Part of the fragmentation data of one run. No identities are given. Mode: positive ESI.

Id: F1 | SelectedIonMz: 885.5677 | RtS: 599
|| Product m/z || I ||
|| 495.2987 || 10000 ||
|| 413.2655 || 4534 ||
|| 496.3022 || 3611 ||
|| 414.2682 || 1229 ||
|| 885.5711 || 887 ||
|| 497.3017 || 829 ||
|| 494.5633 || 634 ||
|| 226.9519 || 366 ||
|| 495.5003 || 312 ||
|| 495.5733 || 312 ||

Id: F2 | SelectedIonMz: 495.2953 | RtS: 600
|| Product m/z || I ||
|| 495.3008 || 10000 ||
|| 226.9522 || 703 ||
|| 413.2682 || 585 ||
|| 220.9398 || 435 ||
|| 242.2824 || 370 ||
|| 312.3363 || 370 ||
|| 154.1320 || 364 ||
|| 188.1032 || 364 ||
|| 246.9692 || 345 ||
|| 453.3004 || 332 ||
|| 156.9917 || 325 ||
|| 224.2164 || 325 ||
|| 414.2529 || 312 ||
|| 481.8658 || 306 ||

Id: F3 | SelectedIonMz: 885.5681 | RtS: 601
|| Product m/z || I ||
|| 495.2982 || 10000 ||
|| 413.2645 || 5005 ||
|| 496.3032 || 3274 ||
|| 494.5673 || 1362 ||
|| 414.2713 || 1140 ||
|| 226.9535 || 1091 ||
|| 495.5642 || 723 ||
|| 885.5770 || 660 ||
|| 496.5711 || 584 ||
|| 497.3101 || 528 ||
|| 301.1402 || 514 ||
|| 493.5575 || 507 ||
|| 415.2710 || 500 ||
|| 493.3734 || 431 ||

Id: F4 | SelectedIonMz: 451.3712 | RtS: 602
|| Product m/z || I ||
|| 413.2657 || 10000 ||
|| 451.3763 || 9878 ||
|| 414.2705 || 1553 ||
|| 301.1402 || 609 ||
|| 449.2119 || 609 ||
|| 448.3683 || 601 ||
|| 337.8464 || 578 ||
|| 412.9134 || 518 ||
|| 341.2866 || 457 ||
|| 324.2310 || 441 ||
|| 346.2055 || 426 ||
|| 354.6968 || 419 ||
|| 379.2709 || 403 ||
|| 306.3015 || 396 ||

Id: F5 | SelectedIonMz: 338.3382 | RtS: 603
|| Product m/z || I ||
|| 338.3412 || 10000 ||
|| 321.3137 || 2722 ||
|| 322.3131 || 2184 ||
|| 303.3022 || 1351 ||
|| 154.1294 || 1005 ||
|| 215.1192 || 1005 ||
|| 318.9058 || 1005 ||
|| 271.1381 || 988 ||
|| 95.0824 || 970 ||
|| 156.1423 || 953 ||
|| 111.1150 || 884 ||
|| 142.1194 || 867 ||
|| 251.9073 || 867 ||
|| 137.1290 || 849 ||

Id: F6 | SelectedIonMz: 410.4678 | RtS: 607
|| Product m/z || I ||
|| 410.4701 || 10000 ||
|| 365.8140 || 3926 ||
|| 393.3552 || 3743 ||
|| 252.7640 || 3621 ||
|| 184.2008 || 3557 ||
|| 371.1745 || 3374 ||
|| 178.1492 || 3313 ||
|| 189.0241 || 3005 ||
|| 289.1184 || 2944 ||
|| 395.2460 || 2944 ||
|| 223.0880 || 2700 ||
|| 291.2171 || 2700 ||
|| 370.7948 || 2700 ||
|| 301.1404 || 2639 ||

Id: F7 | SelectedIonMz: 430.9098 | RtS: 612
|| Product m/z || I ||
|| 226.9511 || 10000 ||
|| 429.3290 || 2610 ||
|| 158.9597 || 1166 ||
|| 379.3390 || 1050 ||
|| 227.9550 || 806 ||
|| 362.9286 || 753 ||
|| 397.3500 || 742 ||
|| 429.2530 || 700 ||
|| 232.1561 || 605 ||
|| 168.8458 || 594 ||
|| 201.1318 || 583 ||
|| 217.9776 || 562 ||
|| 251.1780 || 551 ||
|| 291.1830 || 551 ||

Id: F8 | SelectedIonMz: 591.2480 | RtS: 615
|| Product m/z || I ||
|| 591.2542 || 10000 ||
|| 589.2495 || 6997 ||
|| 511.3352 || 2896 ||
|| 509.3246 || 1184 ||
|| 588.4022 || 813 ||
|| 456.8317 || 797 ||
|| 177.1226 || 766 ||
|| 512.3392 || 673 ||
|| 135.0786 || 658 ||
|| 524.8236 || 627 ||
|| 510.3268 || 565 ||
|| 388.8433 || 550 ||
|| 554.8348 || 526 ||
|| 589.4223 || 526 ||

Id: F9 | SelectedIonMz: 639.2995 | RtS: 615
|| Product m/z || I ||
|| 637.3038 || 10000 ||
|| 639.3008 || 7480 ||
|| 557.3790 || 4595 ||
|| 147.1120 || 1312 ||
|| 636.3337 || 1312 ||
|| 558.3750 || 1157 ||
|| 559.3809 || 1088 ||
|| 137.0683 || 984 ||
|| 203.1920 || 898 ||
|| 511.3372 || 898 ||
|| 158.9653 || 881 ||
|| 280.8998 || 864 ||
|| 325.1704 || 847 ||
|| 208.1873 || 812 ||

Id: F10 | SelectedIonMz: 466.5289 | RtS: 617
|| Product m/z || I ||
|| 466.5334 || 10000 ||
|| 451.3161 || 3333 ||
|| 429.3383 || 1490 ||
|| 464.4032 || 1423 ||
|| 464.5265 || 938 ||
|| 430.3346 || 921 ||
|| 408.8104 || 854 ||
|| 436.7872 || 837 ||
|| 147.0059 || 804 ||
|| 267.1458 || 804 ||
|| 325.2640 || 804 ||
|| 132.0162 || 787 ||
|| 282.2761 || 770 ||
|| 427.2805 || 770 ||

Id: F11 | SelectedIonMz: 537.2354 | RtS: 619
|| Product m/z || I ||
|| 537.2425 || 10000 ||
|| 535.3706 || 2184 ||
|| 491.3079 || 2145 ||
|| 409.3251 || 1832 ||
|| 469.3237 || 1482 ||
|| 226.9484 || 1443 ||
|| 452.3210 || 1423 ||
|| 336.9238 || 1248 ||
|| 451.3168 || 1208 ||
|| 470.3243 || 1111 ||
|| 273.0235 || 1092 ||
|| 514.2874 || 1072 ||
|| 465.1958 || 1053 ||
|| 497.0345 || 1014 ||

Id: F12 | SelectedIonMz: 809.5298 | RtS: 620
|| Product m/z || I ||
|| 809.5333 || 10000 ||
|| 807.5221 || 3894 ||
|| 226.9510 || 3518 ||
|| 721.4457 || 3162 ||
|| 429.1664 || 2233 ||
|| 639.3672 || 1976 ||
|| 373.1198 || 1937 ||
|| 385.1898 || 1838 ||
|| 569.3339 || 1779 ||
|| 497.3044 || 1740 ||
|| 722.4667 || 1699 ||
|| 535.2816 || 1561 ||
|| 791.5356 || 1501 ||
|| 720.4316 || 1403 ||

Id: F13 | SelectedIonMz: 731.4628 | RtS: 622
|| Product m/z || I ||
|| 731.4713 || 10000 ||
|| 417.2595 || 2512 ||
|| 361.1972 || 1543 ||
|| 226.9527 || 1122 ||
|| 430.9156 || 1105 ||
|| 418.2607 || 561 ||
|| 713.4700 || 497 ||
|| 524.8247 || 491 ||
|| 728.3704 || 479 ||
|| 252.8685 || 432 ||
|| 184.8859 || 427 ||
|| 291.1594 || 397 ||
|| 363.3286 || 386 ||
|| 713.5831 || 368 ||

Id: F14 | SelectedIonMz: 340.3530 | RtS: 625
|| Product m/z || I ||
|| 340.3553 || 10000 ||
|| 338.3389 || 999 ||
|| 133.9821 || 500 ||
|| 135.1169 || 478 ||
|| 146.1575 || 436 ||
|| 239.1496 || 436 ||
|| 325.1739 || 436 ||
|| 135.0000 || 414 ||
|| 291.1661 || 414 ||
|| 254.2312 || 404 ||
|| 322.3269 || 393 ||
|| 338.2175 || 383 ||
|| 303.3024 || 372 ||

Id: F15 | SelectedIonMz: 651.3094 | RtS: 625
|| Product m/z || I ||
|| 651.3177 || 10000 ||
|| 578.2870 || 4922 ||
|| 477.2242 || 1111 ||
|| 561.2961 || 1063 ||
|| 579.2911 || 956 ||
|| 449.2210 || 920 ||
|| 562.2979 || 908 ||
|| 649.4468 || 836 ||
|| 564.2802 || 812 ||
|| 633.3250 || 776 ||
|| 407.2260 || 741 ||
|| 521.2750 || 717 ||
|| 647.4335 || 705 ||
|| 158.9604 || 693 ||

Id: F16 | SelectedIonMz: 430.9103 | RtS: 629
|| Product m/z || I ||
|| 226.9496 || 10000 ||
|| 98.9364 || 1182 ||
|| 320.8745 || 942 ||
|| 385.3457 || 922 ||
|| 296.9960 || 902 ||
|| 365.1979 || 902 ||
|| 311.2889 || 882 ||
|| 297.8404 || 842 ||
|| 394.3499 || 842 ||
|| 157.0840 || 822 ||
|| 184.8864 || 822 ||
|| 227.9631 || 822 ||
|| 397.3595 || 822 ||
|| 121.0977 || 801 ||

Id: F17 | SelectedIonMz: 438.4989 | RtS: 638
|| Product m/z || I ||
|| 438.5022 || 10000 ||
|| 436.3514 || 561 ||
|| 203.7829 || 460 ||
|| 264.2585 || 428 ||
|| 372.2916 || 421 ||
|| 371.1787 || 397 ||
|| 186.1267 || 389 ||
|| 320.9317 || 389 ||
|| 384.7913 || 381 ||
|| 178.0352 || 374 ||
|| 254.8794 || 358 ||
|| 320.8711 || 350 ||
|| 436.0140 || 350 ||
|| 357.0211 || 343 ||

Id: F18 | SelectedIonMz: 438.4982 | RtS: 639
|| Product m/z || I ||
|| 438.5021 || 10000 ||
|| 242.2855 || 431 ||
|| 395.6822 || 280 ||
|| 379.2867 || 256 ||
|| 253.8764 || 246 ||
|| 280.9104 || 246 ||
|| 242.9261 || 242 ||
|| 302.1291 || 242 ||
|| 322.8852 || 223 ||
|| 349.1488 || 223 ||
|| 373.1717 || 223 ||
|| 435.9602 || 223 ||
|| 434.2331 || 218 ||
|| 436.7210 || 218 ||

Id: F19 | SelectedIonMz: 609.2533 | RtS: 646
|| Product m/z || I ||
|| 609.2580 || 10000 ||
|| 607.2609 || 8730 ||
|| 401.2311 || 5273 ||
|| 483.1564 || 4595 ||
|| 481.1584 || 4429 ||
|| 537.2174 || 4180 ||
|| 539.2151 || 4155 ||
|| 209.1191 || 2820 ||
|| 540.2156 || 2263 ||
|| 482.1535 || 1775 ||
|| 457.2903 || 1583 ||
|| 538.2223 || 1451 ||
|| 419.2404 || 1301 ||
|| 499.1651 || 1277 ||

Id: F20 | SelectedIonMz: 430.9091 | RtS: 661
|| Product m/z || I ||
|| 226.9512 || 10000 ||
|| 158.9656 || 2383 ||
|| 429.3268 || 1783 ||
|| 428.3935 || 1009 ||
|| 119.1062 || 862 ||
|| 294.9359 || 833 ||
|| 365.2662 || 789 ||
|| 228.9619 || 775 ||
|| 344.2232 || 687 ||
|| 329.1919 || 629 ||
|| 428.3177 || 629 ||
|| 249.9085 || 555 ||
|| 381.8333 || 555 ||
|| 252.8686 || 541 ||

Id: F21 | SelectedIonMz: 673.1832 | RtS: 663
|| Product m/z || I ||
|| 673.1927 || 10000 ||
|| 593.2655 || 6265 ||
|| 591.2617 || 4805 ||
|| 511.3405 || 4558 ||
|| 671.1939 || 3552 ||
|| 592.2648 || 3245 ||
|| 669.9608 || 2834 ||
|| 669.4636 || 2197 ||
|| 594.2701 || 1786 ||
|| 670.2396 || 1766 ||
|| 670.4637 || 1704 ||
|| 226.9519 || 1683 ||
|| 512.3419 || 1437 ||
|| 242.9314 || 1396 ||

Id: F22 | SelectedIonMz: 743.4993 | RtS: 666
|| Product m/z || I ||
|| 743.5036 || 10000 ||
|| 657.4665 || 1354 ||
|| 200.9549 || 1315 ||
|| 252.8752 || 1238 ||
|| 156.9818 || 1044 ||
|| 318.8884 || 1006 ||
|| 336.9235 || 1006 ||
|| 158.9613 || 948 ||
|| 557.3796 || 928 ||
|| 673.4803 || 928 ||
|| 699.4802 || 909 ||
|| 734.2275 || 909 ||
|| 278.1782 || 890 ||
|| 608.8461 || 890 ||

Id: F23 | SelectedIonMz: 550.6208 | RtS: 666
|| Product m/z || I ||
|| 497.2791 || 10000 ||
|| 441.2173 || 2151 ||
|| 498.2840 || 1689 ||
|| 550.6273 || 1006 ||
|| 475.2970 || 510 ||
|| 499.2809 || 496 ||
|| 442.2212 || 412 ||
|| 363.1872 || 363 ||
|| 515.1864 || 363 ||
|| 226.9667 || 356 ||
|| 548.8344 || 356 ||
|| 226.9397 || 342 ||
|| 382.2928 || 342 ||
|| 158.9655 || 335 ||

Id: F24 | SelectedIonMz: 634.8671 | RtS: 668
|| Product m/z || I ||
|| 430.9120 || 10000 ||
|| 226.9498 || 7773 ||
|| 362.9250 || 7456 ||
|| 498.8987 || 3333 ||
|| 431.9163 || 2178 ||
|| 158.9646 || 1742 ||
|| 557.3840 || 1725 ||
|| 631.1096 || 1440 ||
|| 633.1135 || 1340 ||
|| 632.5260 || 1072 ||
|| 360.4022 || 1005 ||
|| 632.4448 || 1005 ||
|| 634.8641 || 1005 ||
|| 571.4462 || 988 ||

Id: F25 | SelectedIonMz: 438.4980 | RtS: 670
|| Product m/z || I ||
|| 438.5033 || 10000 ||
|| 242.2895 || 356 ||
|| 371.1558 || 291 ||
|| 286.3101 || 261 ||
|| 421.3493 || 248 ||
|| 372.1688 || 235 ||
|| 390.9809 || 230 ||
|| 215.2509 || 222 ||
|| 252.8721 || 222 ||
|| 284.2964 || 222 ||
|| 214.2508 || 217 ||
|| 182.0518 || 209 ||
|| 144.0791 || 196 ||
|| 413.7513 || 196 ||

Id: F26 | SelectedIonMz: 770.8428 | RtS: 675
|| Product m/z || I ||
|| 430.9154 || 10000 ||
|| 226.9501 || 7832 ||
|| 498.8996 || 5908 ||
|| 362.9295 || 3354 ||
|| 566.8815 || 2771 ||
|| 158.9643 || 2438 ||
|| 702.8683 || 2203 ||
|| 431.9166 || 1536 ||
|| 228.9578 || 1318 ||
|| 767.6699 || 1152 ||
|| 634.8675 || 1135 ||
|| 635.8838 || 1052 ||
|| 591.5035 || 968 ||
|| 339.2057 || 935 ||

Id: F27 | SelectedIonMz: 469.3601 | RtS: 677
|| Product m/z || I ||
|| 469.3623 || 10000 ||
|| 467.3682 || 1219 ||
|| 466.8130 || 999 ||
|| 467.5450 || 978 ||
|| 200.9503 || 947 ||
|| 466.5347 || 851 ||
|| 467.3109 || 841 ||
|| 467.7938 || 831 ||
|| 466.3632 || 715 ||
|| 360.9167 || 599 ||
|| 467.8250 || 589 ||
|| 268.9611 || 547 ||
|| 191.1429 || 536 ||
|| 311.3454 || 526 ||

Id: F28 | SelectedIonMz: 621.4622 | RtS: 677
|| Product m/z || I ||
|| 619.4379 || 10000 ||
|| 618.4330 || 8879 ||
|| 138.0287 || 7752 ||
|| 158.9663 || 6913 ||
|| 323.1857 || 6544 ||
|| 407.2734 || 6544 ||
|| 340.3592 || 5792 ||
|| 139.0377 || 5420 ||
|| 211.0540 || 5420 ||
|| 326.1768 || 5138 ||
|| 520.5947 || 5138 ||
|| 551.5103 || 4953 ||
|| 606.5403 || 4953 ||
|| 253.1127 || 4671 ||

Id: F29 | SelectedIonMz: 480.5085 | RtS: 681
|| Product m/z || I ||
|| 480.5130 || 10000 ||
|| 256.2648 || 914 ||
|| 447.0669 || 395 ||
|| 229.2359 || 353 ||
|| 303.1777 || 346 ||
|| 452.3089 || 346 ||
|| 441.2926 || 339 ||
|| 478.8989 || 339 ||
|| 430.9290 || 332 ||
|| 242.9319 || 326 ||
|| 312.3325 || 326 ||
|| 382.4128 || 326 ||
|| 477.3256 || 326 ||
|| 465.3724 || 319 ||

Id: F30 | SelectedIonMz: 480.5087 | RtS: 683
|| Product m/z || I ||
|| 480.5137 || 10000 ||
|| 256.2632 || 754 ||
|| 477.3953 || 354 ||
|| 228.2277 || 335 ||
|| 285.3103 || 328 ||
|| 286.3029 || 328 ||
|| 134.0881 || 322 ||
|| 405.2903 || 322 ||
|| 272.2773 || 315 ||
|| 340.3531 || 315 ||
|| 178.0297 || 308 ||
|| 255.2923 || 308 ||
|| 258.7640 || 308 ||
|| 445.2885 || 302 ||

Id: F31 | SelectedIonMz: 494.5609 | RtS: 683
|| Product m/z || I ||
|| 494.5634 || 10000 ||
|| 226.9491 || 1731 ||
|| 158.9578 || 714 ||
|| 362.9206 || 619 ||
|| 249.1570 || 546 ||
|| 492.5627 || 493 ||
|| 381.3044 || 451 ||
|| 175.1125 || 430 ||
|| 436.4500 || 430 ||
|| 383.0047 || 420 ||
|| 90.9802 || 409 ||
|| 270.3104 || 409 ||
|| 455.3150 || 378 ||
|| 492.4695 || 378 ||

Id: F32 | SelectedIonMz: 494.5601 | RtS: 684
|| Product m/z || I ||
|| 494.5664 || 10000 ||
|| 226.9513 || 3608 ||
|| 158.9625 || 598 ||
|| 492.5530 || 536 ||
|| 242.2771 || 515 ||
|| 294.9376 || 502 ||
|| 260.2426 || 440 ||
|| 453.7899 || 426 ||
|| 362.9260 || 406 ||
|| 176.0967 || 392 ||
|| 398.7884 || 378 ||
|| 184.7798 || 364 ||
|| 353.1509 || 364 ||
|| 430.9364 || 357 ||

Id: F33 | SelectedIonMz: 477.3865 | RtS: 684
|| Product m/z || I ||
|| 256.2629 || 10000 ||
|| 233.1168 || 8677 ||
|| 347.2504 || 6860 ||
|| 475.3787 || 6777 ||
|| 158.9657 || 5039 ||
|| 474.2847 || 4133 ||
|| 477.3920 || 3967 ||
|| 206.1681 || 3801 ||
|| 348.2681 || 3718 ||
|| 474.4806 || 3718 ||
|| 139.0659 || 3389 ||
|| 221.0535 || 3389 ||
|| 459.3870 || 3389 ||
|| 338.2274 || 3306 ||

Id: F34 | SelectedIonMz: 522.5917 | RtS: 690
|| Product m/z || I ||
|| 522.5959 || 10000 ||
|| 270.3173 || 483 ||
|| 520.4006 || 409 ||
|| 184.8861 || 365 ||
|| 330.8436 || 340 ||
|| 480.5089 || 331 ||
|| 216.9234 || 316 ||
|| 520.5825 || 306 ||
|| 142.0650 || 266 ||
|| 268.2662 || 266 ||
|| 385.3225 || 261 ||
|| 472.9424 || 261 ||
|| 252.8926 || 251 ||
|| 323.2500 || 251 ||

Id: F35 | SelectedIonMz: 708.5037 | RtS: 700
|| Product m/z || I ||
|| 495.2632 || 10000 ||
|| 708.5101 || 9819 ||
|| 551.3283 || 5327 ||
|| 663.4526 || 5083 ||
|| 664.4569 || 3306 ||
|| 552.3323 || 2910 ||
|| 607.3891 || 2795 ||
|| 496.2656 || 2549 ||
|| 439.1992 || 2188 ||
|| 226.9528 || 1332 ||
|| 608.3959 || 1234 ||
|| 665.4532 || 1234 ||
|| 553.3325 || 1135 ||
|| 440.2026 || 1102 ||

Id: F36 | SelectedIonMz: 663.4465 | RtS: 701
|| Product m/z || I ||
|| 663.4548 || 10000 ||
|| 226.9518 || 5762 ||
|| 495.2660 || 5063 ||
|| 362.9265 || 4077 ||
|| 430.9144 || 3496 ||
|| 524.8252 || 3430 ||
|| 661.4427 || 2671 ||
|| 383.1433 || 2250 ||
|| 607.3883 || 2217 ||
|| 661.4719 || 2039 ||
|| 158.9630 || 1958 ||
|| 439.2039 || 1942 ||
|| 498.9008 || 1392 ||
|| 496.2698 || 1376 ||

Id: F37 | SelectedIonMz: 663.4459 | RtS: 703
|| Product m/z || I ||
|| 663.4519 || 10000 ||
|| 495.2612 || 5581 ||
|| 607.3905 || 4019 ||
|| 439.2032 || 3042 ||
|| 226.9481 || 2690 ||
|| 158.9637 || 2629 ||
|| 362.9263 || 2316 ||
|| 496.2783 || 2028 ||
|| 551.3327 || 1952 ||
|| 383.1386 || 1489 ||
|| 661.4410 || 1477 ||
|| 430.9156 || 1277 ||
|| 552.3297 || 1139 ||
|| 608.3961 || 1064 ||

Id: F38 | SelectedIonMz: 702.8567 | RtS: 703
|| Product m/z || I ||
|| 226.9513 || 10000 ||
|| 430.9139 || 6128 ||
|| 551.3259 || 2964 ||
|| 498.8992 || 2891 ||
|| 362.9254 || 2747 ||
|| 663.4567 || 2600 ||
|| 495.2656 || 2563 ||
|| 566.8912 || 2510 ||
|| 158.9653 || 1873 ||
|| 227.9603 || 1509 ||
|| 607.3936 || 1200 ||
|| 432.9323 || 1127 ||
|| 634.8520 || 1127 ||
|| 699.7512 || 1127 ||

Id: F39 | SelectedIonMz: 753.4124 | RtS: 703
|| Product m/z || I ||
|| 685.4334 || 10000 ||
|| 686.4379 || 5083 ||
|| 711.3721 || 1625 ||
|| 687.4366 || 1412 ||
|| 710.3987 || 1187 ||
|| 749.5078 || 1060 ||
|| 226.9513 || 1003 ||
|| 712.3768 || 975 ||
|| 509.4470 || 833 ||
|| 709.3752 || 833 ||
|| 396.7953 || 805 ||
|| 749.5544 || 805 ||
|| 688.4568 || 777 ||
|| 167.1023 || 678 ||

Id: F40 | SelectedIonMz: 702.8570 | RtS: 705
|| Product m/z || I ||
|| 226.9504 || 10000 ||
|| 430.9121 || 7065 ||
|| 495.2623 || 4438 ||
|| 362.9254 || 3542 ||
|| 566.8855 || 3411 ||
|| 498.9026 || 2820 ||
|| 158.9660 || 2534 ||
|| 663.4478 || 2343 ||
|| 551.3278 || 2229 ||
|| 607.3986 || 1353 ||
|| 634.8746 || 1295 ||
|| 296.9893 || 1143 ||
|| 249.1438 || 1086 ||
|| 249.2076 || 972 ||

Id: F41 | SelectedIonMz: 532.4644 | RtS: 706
|| Product m/z || I ||
|| 532.4680 || 10000 ||
|| 226.9533 || 2637 ||
|| 530.5123 || 1005 ||
|| 158.9641 || 594 ||
|| 490.4896 || 519 ||
|| 430.9109 || 497 ||
|| 433.0477 || 497 ||
|| 529.5610 || 497 ||
|| 259.9183 || 486 ||
|| 318.7890 || 476 ||
|| 234.0863 || 465 ||
|| 434.2165 || 465 ||
|| 529.3884 || 465 ||
|| 277.1734 || 454 ||

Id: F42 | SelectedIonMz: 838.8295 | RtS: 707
|| Product m/z || I ||
|| 226.9509 || 10000 ||
|| 566.8892 || 6650 ||
|| 702.8630 || 5156 ||
|| 430.9115 || 4058 ||
|| 634.8737 || 3633 ||
|| 498.8992 || 2343 ||
|| 362.9249 || 2107 ||
|| 770.8463 || 1698 ||
|| 838.8380 || 1447 ||
|| 703.8655 || 1321 ||
|| 158.9645 || 1289 ||
|| 173.0789 || 1257 ||
|| 704.8515 || 1257 ||
|| 120.8373 || 944 ||

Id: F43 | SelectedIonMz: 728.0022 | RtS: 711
|| Product m/z || I ||
|| 685.4346 || 10000 ||
|| 686.4402 || 4897 ||
|| 687.4393 || 1332 ||
|| 688.4416 || 413 ||

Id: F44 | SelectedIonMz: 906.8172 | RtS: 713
|| Product m/z || I ||
|| 226.9520 || 10000 ||
|| 634.8752 || 2517 ||
|| 362.9298 || 2330 ||
|| 702.8584 || 2091 ||
|| 566.8847 || 1945 ||
|| 498.9014 || 1891 ||
|| 770.8602 || 1571 ||
|| 430.9154 || 1451 ||
|| 243.1574 || 719 ||
|| 903.6998 || 692 ||
|| 635.8865 || 679 ||
|| 704.4780 || 666 ||
|| 308.1291 || 652 ||
|| 904.5234 || 652 ||

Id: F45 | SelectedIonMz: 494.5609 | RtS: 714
|| Product m/z || I ||
|| 494.5650 || 10000 ||
|| 226.9495 || 3699 ||
|| 362.9255 || 1334 ||
|| 158.9660 || 999 ||
|| 492.5513 || 556 ||
|| 270.3121 || 529 ||
|| 492.4583 || 389 ||
|| 460.8101 || 340 ||
|| 294.9375 || 335 ||
|| 218.2099 || 329 ||
|| 243.2888 || 302 ||
|| 270.2809 || 286 ||
|| 491.5339 || 286 ||
|| 254.2820 || 265 ||

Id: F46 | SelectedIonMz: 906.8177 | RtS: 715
|| Product m/z || I ||
|| 226.9506 || 10000 ||
|| 362.9243 || 2781 ||
|| 770.8561 || 2739 ||
|| 634.8793 || 2407 ||
|| 158.9643 || 1722 ||
|| 200.9456 || 1702 ||
|| 702.8552 || 1660 ||
|| 430.9138 || 1453 ||
|| 294.9391 || 1390 ||
|| 906.8215 || 1287 ||
|| 396.8146 || 1266 ||
|| 432.9153 || 1245 ||
|| 566.8893 || 1245 ||
|| 158.0207 || 1224 ||

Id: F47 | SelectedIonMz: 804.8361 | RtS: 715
|| Product m/z || I ||
|| 146.1178 || 10000 ||
|| 226.9506 || 3274 ||
|| 498.9024 || 2386 ||
|| 430.9113 || 2307 ||
|| 566.9022 || 1460 ||
|| 362.9288 || 1361 ||
|| 147.1249 || 1262 ||
|| 118.1264 || 1124 ||
|| 158.9618 || 1085 ||
|| 332.9254 || 1085 ||
|| 295.9437 || 1065 ||
|| 500.9868 || 927 ||
|| 294.9448 || 908 ||
|| 198.1509 || 887 ||

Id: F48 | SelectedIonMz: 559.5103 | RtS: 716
|| Product m/z || I ||
|| 559.5152 || 10000 ||
|| 557.4399 || 1013 ||
|| 216.9255 || 852 ||
|| 196.1196 || 741 ||
|| 158.9609 || 667 ||
|| 513.4124 || 654 ||
|| 286.8188 || 642 ||
|| 282.3231 || 630 ||
|| 108.0416 || 617 ||
|| 140.8624 || 568 ||
|| 352.9187 || 568 ||
|| 352.7991 || 555 ||
|| 556.9990 || 543 ||
|| 284.9006 || 518 ||

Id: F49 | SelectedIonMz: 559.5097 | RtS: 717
|| Product m/z || I ||
|| 559.5152 || 10000 ||
|| 352.8974 || 1160 ||
|| 557.4915 || 1144 ||
|| 226.9532 || 1066 ||
|| 209.9866 || 972 ||
|| 526.4449 || 972 ||
|| 556.4575 || 972 ||
|| 540.6248 || 909 ||
|| 557.5605 || 862 ||
|| 557.7515 || 815 ||
|| 261.1200 || 784 ||
|| 391.2055 || 706 ||
|| 176.0281 || 690 ||
|| 488.8911 || 690 ||

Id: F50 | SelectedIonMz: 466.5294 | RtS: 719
|| Product m/z || I ||
|| 466.5342 || 10000 ||
|| 226.9485 || 1088 ||
|| 384.1401 || 441 ||
|| 401.9547 || 373 ||
|| 463.4556 || 373 ||
|| 279.0723 || 350 ||
|| 443.4395 || 335 ||
|| 267.1398 || 320 ||
|| 332.2222 || 320 ||
|| 270.3144 || 312 ||
|| 380.3888 || 312 ||
|| 175.1209 || 304 ||
|| 390.0767 || 304 ||
|| 450.4412 || 304 ||

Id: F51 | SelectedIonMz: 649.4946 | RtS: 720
|| Product m/z || I ||
|| 649.5016 || 10000 ||
|| 519.3635 || 3118 ||
|| 647.4366 || 2871 ||
|| 520.3670 || 1436 ||
|| 646.6007 || 1243 ||
|| 408.2789 || 1208 ||
|| 319.2336 || 1104 ||
|| 522.3904 || 1033 ||
|| 229.1521 || 1016 ||
|| 318.2316 || 1016 ||
|| 330.9536 || 999 ||
|| 507.3878 || 963 ||
|| 613.3734 || 876 ||
|| 144.0935 || 806 ||

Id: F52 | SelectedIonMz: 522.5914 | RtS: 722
|| Product m/z || I ||
|| 522.5958 || 10000 ||
|| 184.8899 || 483 ||
|| 330.8377 || 483 ||
|| 270.3143 || 412 ||
|| 286.3137 || 402 ||
|| 520.5671 || 402 ||
|| 464.4972 || 374 ||
|| 480.5042 || 353 ||
|| 507.1411 || 293 ||
|| 107.0860 || 288 ||
|| 226.9489 || 288 ||
|| 328.6691 || 288 ||
|| 503.2491 || 288 ||
|| 506.5317 || 288 ||

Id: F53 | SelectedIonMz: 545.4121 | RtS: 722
|| Product m/z || I ||
|| 545.4172 || 10000 ||
|| 226.9504 || 1484 ||
|| 146.1050 || 956 ||
|| 543.3802 || 922 ||
|| 140.9594 || 853 ||
|| 490.1814 || 836 ||
|| 542.5246 || 819 ||
|| 248.2317 || 802 ||
|| 298.1845 || 768 ||
|| 542.4496 || 768 ||
|| 174.1267 || 734 ||
|| 238.1295 || 734 ||
|| 242.9263 || 734 ||
|| 447.3289 || 734 ||

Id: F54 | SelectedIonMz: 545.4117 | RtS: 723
|| Product m/z || I ||
|| 545.4175 || 10000 ||
|| 543.1227 || 490 ||
|| 542.1189 || 474 ||
|| 430.9132 || 428 ||
|| 541.1204 || 422 ||
|| 542.4520 || 345 ||
|| 482.5349 || 335 ||
|| 543.3833 || 299 ||
|| 193.0888 || 289 ||
|| 301.7141 || 283 ||
|| 420.9091 || 278 ||
|| 318.2101 || 268 ||
|| 277.1421 || 263 ||
|| 530.4921 || 263 ||

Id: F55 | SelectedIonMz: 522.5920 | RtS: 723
|| Product m/z || I ||
|| 522.5949 || 10000 ||
|| 520.5843 || 1063 ||
|| 271.3248 || 606 ||
|| 149.0256 || 588 ||
|| 270.3164 || 457 ||
|| 385.8777 || 448 ||
|| 520.0273 || 439 ||
|| 261.1360 || 420 ||
|| 312.3120 || 420 ||
|| 294.3202 || 410 ||
|| 344.3604 || 410 ||
|| 520.5540 || 401 ||
|| 226.9545 || 392 ||
|| 318.8992 || 392 ||

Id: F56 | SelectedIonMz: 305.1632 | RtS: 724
|| Product m/z || I ||
|| 305.1623 || 10000 ||
|| 219.0609 || 772 ||
|| 298.9306 || 732 ||
|| 303.1410 || 549 ||

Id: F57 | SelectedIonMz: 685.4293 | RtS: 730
|| Product m/z || I ||
|| 685.4359 || 10000 ||
|| 226.9540 || 612 ||
|| 362.9298 || 320 ||
|| 683.5749 || 255 ||
|| 331.1501 || 252 ||
|| 221.1160 || 245 ||
|| 294.9403 || 245 ||
|| 634.8652 || 241 ||
|| 243.1806 || 234 ||
|| 683.5226 || 230 ||
|| 287.1630 || 227 ||
|| 291.1566 || 223 ||
|| 158.9636 || 209 ||
|| 200.9517 || 205 ||

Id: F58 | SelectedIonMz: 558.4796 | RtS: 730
|| Product m/z || I ||
|| 558.4855 || 10000 ||
|| 556.4831 || 805 ||
|| 293.9651 || 540 ||
|| 281.3075 || 531 ||
|| 527.3192 || 531 ||
|| 323.1858 || 503 ||
|| 280.1903 || 494 ||
|| 353.0919 || 485 ||
|| 469.0810 || 439 ||
|| 414.9587 || 421 ||
|| 462.0680 || 421 ||
|| 347.2585 || 412 ||
|| 555.4984 || 393 ||
|| 216.9274 || 375 ||

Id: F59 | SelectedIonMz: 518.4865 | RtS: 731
|| Product m/z || I ||
|| 515.3583 || 10000 ||
|| 237.1230 || 7012 ||
|| 226.9512 || 6895 ||
|| 387.7880 || 6665 ||
|| 107.9701 || 6553 ||
|| 223.1390 || 6206 ||
|| 420.2993 || 5977 ||
|| 250.2803 || 5747 ||
|| 270.3076 || 5400 ||
|| 479.4270 || 5288 ||
|| 457.2461 || 5171 ||
|| 243.9423 || 4941 ||
|| 318.9703 || 4827 ||
|| 324.8302 || 4712 ||

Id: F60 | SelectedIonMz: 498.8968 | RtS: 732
|| Product m/z || I ||
|| 226.9512 || 10000 ||
|| 495.5665 || 2174 ||
|| 158.9624 || 1997 ||
|| 362.9237 || 1884 ||
|| 294.9416 || 1593 ||
|| 496.2990 || 999 ||
|| 496.5831 || 885 ||
|| 227.9523 || 809 ||
|| 497.2610 || 797 ||
|| 496.5489 || 733 ||
|| 228.9530 || 695 ||
|| 363.9406 || 670 ||
|| 194.8811 || 657 ||
|| 159.9708 || 645 ||

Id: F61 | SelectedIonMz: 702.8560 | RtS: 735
|| Product m/z || I ||
|| 226.9511 || 10000 ||
|| 430.9139 || 8438 ||
|| 566.8892 || 3464 ||
|| 362.9278 || 2747 ||
|| 158.9639 || 2386 ||
|| 634.8746 || 2013 ||
|| 498.9001 || 1295 ||
|| 227.9529 || 1186 ||
|| 466.5360 || 1030 ||
|| 149.9427 || 983 ||
|| 699.5481 || 889 ||
|| 431.9170 || 858 ||
|| 158.9227 || 811 ||
|| 364.8973 || 811 ||

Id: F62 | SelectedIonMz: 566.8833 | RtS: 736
|| Product m/z || I ||
|| 226.9500 || 10000 ||
|| 362.9268 || 5635 ||
|| 430.9086 || 5034 ||
|| 158.9629 || 3799 ||
|| 294.9371 || 3101 ||
|| 363.9310 || 1997 ||
|| 564.6039 || 1915 ||
|| 498.8934 || 1120 ||
|| 431.9149 || 974 ||
|| 140.9733 || 812 ||
|| 219.0812 || 795 ||
|| 393.8903 || 795 ||
|| 268.3026 || 779 ||
|| 284.2860 || 763 ||

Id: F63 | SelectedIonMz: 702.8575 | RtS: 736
|| Product m/z || I ||
|| 226.9513 || 10000 ||
|| 430.9139 || 9849 ||
|| 498.8974 || 4978 ||
|| 362.9260 || 4229 ||
|| 158.9652 || 3647 ||
|| 566.8873 || 3433 ||
|| 431.9185 || 2189 ||
|| 294.9403 || 1631 ||
|| 634.8674 || 1438 ||
|| 636.3871 || 1309 ||
|| 467.5491 || 1266 ||
|| 700.5101 || 1245 ||
|| 568.8988 || 1180 ||
|| 700.6304 || 1116 ||

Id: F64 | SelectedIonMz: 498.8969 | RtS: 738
|| Product m/z || I ||
|| 226.9491 || 10000 ||
|| 158.9610 || 3484 ||
|| 362.9221 || 1919 ||
|| 495.5632 || 1903 ||
|| 496.5748 || 1630 ||
|| 430.9088 || 1032 ||
|| 363.9227 || 952 ||
|| 496.3073 || 903 ||
|| 202.1015 || 855 ||
|| 67.0110 || 806 ||
|| 364.9356 || 758 ||
|| 214.1368 || 710 ||
|| 232.1261 || 693 ||
|| 90.9746 || 677 ||

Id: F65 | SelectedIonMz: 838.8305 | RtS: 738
|| Product m/z || I ||
|| 226.9505 || 10000 ||
|| 566.8886 || 3120 ||
|| 430.9135 || 2761 ||
|| 362.9273 || 2656 ||
|| 702.8610 || 2239 ||
|| 498.8968 || 1582 ||
|| 567.9029 || 1060 ||
|| 634.8755 || 1060 ||
|| 294.9463 || 1030 ||
|| 703.8646 || 925 ||
|| 644.0573 || 881 ||
|| 392.3397 || 806 ||
|| 800.3144 || 791 ||
|| 838.8366 || 791 ||

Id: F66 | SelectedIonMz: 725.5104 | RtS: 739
|| Product m/z || I ||
|| 685.4342 || 10000 ||
|| 686.4396 || 5542 ||
|| 725.5161 || 4270 ||
|| 687.4355 || 2153 ||
|| 497.3339 || 1385 ||
|| 313.2727 || 1236 ||
|| 226.9471 || 1124 ||
|| 430.9200 || 974 ||
|| 317.1314 || 899 ||
|| 371.0061 || 899 ||
|| 707.5782 || 899 ||
|| 255.0701 || 880 ||
|| 466.5193 || 880 ||
|| 186.1539 || 861 ||

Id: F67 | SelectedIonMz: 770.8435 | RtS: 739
|| Product m/z || I ||
|| 226.9515 || 10000 ||
|| 566.8921 || 3596 ||
|| 158.9635 || 3071 ||
|| 430.9151 || 2849 ||
|| 498.8944 || 2769 ||
|| 362.9239 || 2081 ||
|| 634.8749 || 1555 ||
|| 227.9530 || 1373 ||
|| 702.8641 || 1212 ||
|| 294.2176 || 1071 ||
|| 500.9118 || 1071 ||
|| 241.9963 || 1030 ||
|| 262.1725 || 1030 ||
|| 294.9389 || 1030 ||

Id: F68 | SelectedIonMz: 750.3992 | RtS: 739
|| Product m/z || I ||
|| 709.3790 || 10000 ||
|| 711.3817 || 8789 ||
|| 710.3867 || 6235 ||
|| 712.3797 || 2769 ||
|| 747.8505 || 1680 ||
|| 713.4000 || 1539 ||
|| 226.9535 || 1477 ||
|| 633.5089 || 1244 ||
|| 158.9645 || 1213 ||
|| 746.8527 || 1198 ||
|| 671.1891 || 1104 ||
|| 430.9131 || 1027 ||
|| 447.9813 || 1011 ||
|| 493.3058 || 980 ||

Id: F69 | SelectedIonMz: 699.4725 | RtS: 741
|| Product m/z || I ||
|| 430.9143 || 10000 ||
|| 226.9512 || 9375 ||
|| 613.4437 || 7298 ||
|| 362.9272 || 5379 ||
|| 158.9658 || 4406 ||
|| 633.5005 || 3325 ||
|| 498.9051 || 3244 ||
|| 431.9235 || 2000 ||
|| 631.5015 || 1811 ||
|| 614.4387 || 1757 ||
|| 566.8831 || 1703 ||
|| 697.5746 || 1622 ||
|| 677.8099 || 1568 ||
|| 695.4742 || 1459 ||

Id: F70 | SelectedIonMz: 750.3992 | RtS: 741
|| Product m/z || I ||
|| 709.3798 || 10000 ||
|| 710.3782 || 5244 ||
|| 711.3793 || 4663 ||
|| 712.3783 || 2367 ||
|| 747.8517 || 836 ||
|| 713.3807 || 807 ||
|| 693.3499 || 765 ||
|| 746.8245 || 674 ||
|| 226.9470 || 583 ||
|| 430.9211 || 527 ||
|| 685.4319 || 520 ||
|| 158.9617 || 499 ||
|| 497.3119 || 485 ||
|| 746.8740 || 471 ||

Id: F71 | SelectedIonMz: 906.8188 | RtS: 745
|| Product m/z || I ||
|| 226.9519 || 10000 ||
|| 770.8616 || 4038 ||
|| 362.9258 || 3577 ||
|| 634.8693 || 2964 ||
|| 430.9088 || 2708 ||
|| 498.9025 || 2317 ||
|| 702.8499 || 1976 ||
|| 903.5837 || 1636 ||
|| 566.8928 || 1550 ||
|| 772.8318 || 1448 ||
|| 294.9401 || 1396 ||
|| 158.9612 || 1295 ||
|| 839.5001 || 1244 ||
|| 364.9472 || 1005 ||

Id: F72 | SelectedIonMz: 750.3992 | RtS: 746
|| Product m/z || I ||
|| 709.3795 || 10000 ||
|| 711.3797 || 5288 ||
|| 710.3820 || 3770 ||
|| 712.3814 || 2004 ||
|| 713.3850 || 496 ||

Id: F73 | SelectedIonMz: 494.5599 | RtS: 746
|| Product m/z || I ||
|| 494.5655 || 10000 ||
|| 226.9499 || 3350 ||
|| 158.9594 || 1591 ||
|| 362.9255 || 1499 ||
|| 492.5123 || 808 ||
|| 430.9103 || 795 ||
|| 279.9170 || 743 ||
|| 492.5492 || 665 ||
|| 242.2874 || 613 ||
|| 331.3044 || 600 ||
|| 357.1414 || 587 ||
|| 491.3316 || 587 ||
|| 450.9982 || 574 ||
|| 161.0097 || 547 ||

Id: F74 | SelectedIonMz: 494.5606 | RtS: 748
|| Product m/z || I ||
|| 494.5649 || 10000 ||
|| 226.9508 || 4102 ||
|| 362.9288 || 1511 ||
|| 288.9229 || 1040 ||
|| 158.9624 || 1030 ||
|| 452.4779 || 854 ||
|| 492.5514 || 726 ||
|| 218.9280 || 667 ||
|| 90.9764 || 618 ||
|| 422.4476 || 550 ||
|| 270.2744 || 510 ||
|| 492.3861 || 491 ||
|| 430.3591 || 471 ||
|| 240.2745 || 461 ||

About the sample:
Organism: Cyanobacteria
Mass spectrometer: maXis
Preparation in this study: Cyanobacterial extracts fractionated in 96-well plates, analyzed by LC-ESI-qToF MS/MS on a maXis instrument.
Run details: method: LC-ESI-qToF MS/MS, maXis
Project: Cyanobacteria
MassIVE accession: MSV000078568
